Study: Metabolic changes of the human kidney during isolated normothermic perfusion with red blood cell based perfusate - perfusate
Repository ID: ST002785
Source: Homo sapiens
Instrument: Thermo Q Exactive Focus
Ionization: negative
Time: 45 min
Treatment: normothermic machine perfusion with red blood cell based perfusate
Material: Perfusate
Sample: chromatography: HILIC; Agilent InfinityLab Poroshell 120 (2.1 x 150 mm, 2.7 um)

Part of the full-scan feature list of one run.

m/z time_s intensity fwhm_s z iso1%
167.021 484 4.1e6 14 - -
158.939 486 4.1e5 88 - -
84.009 486 3.2e5 85 - -
271.103 488 4.0e5 24 - -
266.088 490 3.2e5 29 - -
163.061 493 3.1e5 30 - -
244.067 494 8.5e6 37 1 6
219.045 494 3.8e6 38 - -
181.071 495 3.2e7 32 1 7
241.093 496 3.3e6 32 - -
146.046 497 1.2e6 10 1 6
227.077 497 2.9e5 19 1 9
129.038 498 4.9e5 8 - -
128.035 499 8.9e6 8 - -
310.114 499 2.9e6 7 1 11
371.136 499 5.1e6 22 1 12
308.098 499 7.7e5 7 - -
217.048 500 1.2e7 38 1 6
279.089 500 2.9e5 34 - -
370.140 501 1.2e6 21 - -
280.997 501 2.9e5 32 - -
164.071 503 2.0e6 37 1 11
171.066 504 1.3e6 8 1 9
185.056 506 2.9e6 11 1 7
367.135 506 4.7e5 8 - -
103.003 507 1.2e6 17 - -
285.045 509 3.6e5 55 - -
130.087 517 8.0e6 27 1 7
247.050 524 1.9e6 20 1 7
132.868 524 1.4e6 161 - -
134.865 524 1.4e6 139 - -
123.021 524 4.4e5 32 - -
136.863 524 3.4e5 149 - -
146.046 531 2.9e5 13 - -
203.082 533 1.4e6 14 - -
128.035 538 2.1e6 13 - -
176.092 541 6.0e5 19 1 8
148.043 546 9.4e5 21 - -
185.056 557 7.1e5 15 1 7
247.050 562 5.0e5 18 - -
180.066 568 2.6e6 16 - -
116.072 569 1.9e6 19 1 6
124.007 572 2.2e6 14 - -
208.985 574 4.0e5 14 - -
187.097 577 2.9e5 11 - -
114.056 581 1.1e6 14 - -
127.001 584 7.4e5 58 - -
146.966 585 2.1e6 61 - -
231.023 585 3.5e5 30 - -
105.019 587 2.9e5 8 - -
105.019 589 3.0e5 2 - -
172.958 590 3.9e5 105 - -
146.046 592 2.3e6 82 1 5
156.991 592 4.9e5 110 1 5
141.017 596 1.3e7 109 1 5
105.019 602 4.2e5 28 - -
234.975 604 3.5e5 71 - -
135.030 606 3.2e5 17 - -
215.032 607 5.8e5 21 - -
123.021 609 1.1e6 30 - -
239.077 610 2.5e6 18 1 8
179.056 611 2.1e6 22 1 6
242.051 611 8.7e5 22 1 7
105.019 622 3.3e5 26 - -
173.082 623 3.1e5 18 - -
135.030 625 3.7e5 14 - -
128.035 625 3.0e5 11 - -
165.019 626 3.4e6 42 - -
121.029 626 5.5e5 89 1 7
88.040 626 4.7e6 14 1 3
159.077 627 6.3e5 19 - -
203.028 627 3.1e5 13 1 5
118.051 628 1.9e6 16 1 4
193.035 628 4.3e5 20 1 7
130.062 635 3.3e5 11 1 5
194.906 639 7.7e5 47 - -
217.108 639 6.2e5 24 - -
187.097 642 4.7e5 12 1 10
247.990 644 4.4e5 45 - -
166.022 644 2.9e5 40 1 8
101.024 645 3.3e5 16 1 6
145.014 645 2.4e6 7 1 5
195.051 647 3.4e6 6 1 6
232.046 647 3.8e5 7 1 8
74.025 647 3.1e5 12 - -
127.051 648 2.8e5 11 1 7
104.035 650 1.1e6 15 - -
145.062 650 1.1e6 16 1 6
457.029 650 6.8e5 13 1 21
349.004 651 3.6e5 3 - -
103.003 651 3.4e5 39 1 4
173.009 652 1.0e7 13 - -
131.046 652 5.4e5 18 - -
715.212 652 1.1e6 11 1 29
644.188 652 3.9e5 16 1 30
359.107 652 1.3e6 14 1 13
439.106 652 3.4e5 16 1 19
471.048 652 2.9e5 11 - -
357.103 654 4.5e7 17 1 14
129.019 654 3.1e6 13 - -
85.029 654 4.5e5 12 - -
111.009 654 3.3e5 13 1 7
352.996 655 1.3e6 10 - -
723.198 655 6.8e5 12 - -
354.993 655 6.1e5 10 1 23
174.012 655 6.7e5 12 - -
173.496 657 4.3e5 12 - -
348.001 657 1.7e7 11 - -
94.990 657 8.1e5 23 - -
706.110 658 4.2e5 10 1 50
347.002 658 1.3e7 11 - -
348.998 658 5.4e6 10 1 11
87.009 658 1.0e6 56 - -
705.111 658 3.5e5 7 - -
455.071 659 5.2e6 5 1 13
172.998 659 2.7e6 10 - -
351.997 659 3.7e5 10 - -
173.995 660 1.0e6 11 1 2
128.035 660 4.4e5 10 - -
133.014 660 3.0e5 11 - -
146.046 661 7.6e6 11 1 5
157.091 662 5.6e6 10 - -
156.085 662 6.4e5 8 - -
133.050 662 4.8e5 147 - -
148.991 662 4.4e5 10 - -
313.052 664 9.4e6 8 1 19
389.050 664 5.0e6 9 1 10
156.022 664 2.7e6 8 2 16
157.021 664 3.8e5 7 2 14
174.898 666 1.1e6 6 - -
215.067 667 1.2e6 10 - -
96.960 667 3.5e6 11 - -
391.008 667 7.4e5 18 - -
117.019 668 5.8e5 15 1 6
466.989 669 4.7e5 15 - -
426.997 669 3.7e5 9 - -
172.900 670 1.3e6 18 1 2
161.045 670 3.0e5 14 - -
464.991 671 4.7e5 15 - -
112.985 671 4.6e5 269 - -
164.011 673 1.9e7 10 2 12
166.008 673 3.8e5 10 2 13
329.030 673 4.1e7 11 1 11
291.083 673 4.1e7 15 1 10
307.554 673 3.5e5 9 2 22
659.066 673 3.0e5 8 1 26
351.011 674 4.8e5 11 1 13
329.531 674 3.8e5 8 - -
333.022 674 7.1e5 11 1 11
145.050 675 8.9e5 11 1 7
616.115 675 4.4e5 11 - -
128.951 676 4.4e5 18 - -
346.099 678 1.1e7 83 - -
416.095 678 3.3e5 12 2 32
288.072 682 1.9e7 11 1 12
348.095 682 7.1e5 82 - -
270.062 682 4.0e5 12 1 13
387.997 682 3.6e5 9 1 21
171.006 682 3.0e5 15 - -
563.182 683 7.1e6 11 1 22
503.161 683 3.5e6 11 1 19
316.116 683 4.7e5 10 - -
120.038 684 8.7e5 320 - -
177.040 685 3.3e5 36 1 8
196.976 689 2.9e5 11 - -
289.104 690 4.0e6 10 1 11
601.138 690 3.6e5 9 - -
286.078 691 4.0e6 68 - -
389.060 691 5.0e5 8 1 14
387.080 691 3.2e5 8 1 12
455.081 693 5.3e5 9 1 16
366.044 693 9.3e5 10 1 10
175.061 693 6.9e5 17 - -
194.906 693 5.9e5 7 - -
227.005 693 3.7e5 128 - -
178.972 693 2.9e5 9 - -
94.980 694 1.5e6 75 - -
194.946 694 9.4e5 7 - -
78.959 694 7.6e5 7 - -
174.947 694 7.1e5 7 - -
176.936 694 2.7e5 7 - -
196.895 695 1.4e6 6 - -
78.959 695 8.0e5 1 - -
180.900 695 5.7e5 5 - -
96.969 695 1.1e7 13 1 0
272.924 698 9.1e5 8 - -
235.973 699 3.5e5 7 - -
679.123 699 3.2e5 8 - -
272.933 700 4.5e6 10 - -
78.958 700 1.6e6 2 - -
533.067 700 2.1e6 14 1 20
465.068 700 4.6e5 9 1 24
256.947 700 4.2e5 13 - -
88.988 700 2.5e6 12 - -
175.015 700 9.5e5 6 - -
408.835 701 3.2e5 14 - -
448.897 701 2.2e6 9 - -
372.902 701 1.7e6 26 - -
464.036 701 5.9e5 23 - -
624.859 701 3.2e5 8 - -
